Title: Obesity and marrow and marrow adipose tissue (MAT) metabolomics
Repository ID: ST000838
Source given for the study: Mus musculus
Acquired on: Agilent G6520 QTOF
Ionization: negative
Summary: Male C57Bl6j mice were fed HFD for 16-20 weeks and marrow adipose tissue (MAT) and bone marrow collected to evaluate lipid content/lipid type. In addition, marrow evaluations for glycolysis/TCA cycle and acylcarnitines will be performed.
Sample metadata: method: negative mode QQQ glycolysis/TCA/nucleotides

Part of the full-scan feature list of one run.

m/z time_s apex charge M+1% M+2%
499.205 127 2.6e3 1 26 -
691.306 127 1.5e3 1 34 -
543.242 128 1.8e3 - - -
355.151 128 9.3e2 - - -
371.146 129 2.2e3 - - -
586.346 129 9.7e2 - - -
407.197 131 1.3e3 - - -
443.175 132 2.2e3 1 25 -
615.282 132 1.4e3 - - -
369.143 132 1.2e3 - - -
357.141 132 1.0e3 - - -
621.319 133 2.6e3 1 39 -
573.242 133 2.2e3 - - -
116.928 133 1.8e3 - - -
383.147 133 1.2e3 - - -
399.155 133 1.0e3 - - -
373.147 134 1.1e3 - - -
343.117 134 1.0e3 - - -
387.148 135 3.6e3 - - -
535.224 135 3.6e3 - - -
575.248 135 3.5e3 - - -
445.185 135 3.2e3 - - -
519.222 135 3.2e3 1 25 -
591.252 135 3.0e3 - - -
593.259 135 2.9e3 - - -
533.223 135 2.9e3 1 25 -
649.286 135 2.8e3 1 36 64
503.219 135 2.7e3 - - -
505.217 135 2.7e3 - - -
579.250 135 2.6e3 - - -
577.251 135 2.4e3 - - -
459.184 135 2.4e3 - - -
431.178 135 2.3e3 - - -
633.287 135 2.3e3 - - -
607.257 135 2.2e3 - - -
631.280 135 2.1e3 - - -
589.251 135 2.1e3 - - -
665.290 135 2.0e3 - - -
531.226 135 2.0e3 - - -
609.259 135 1.9e3 - - -
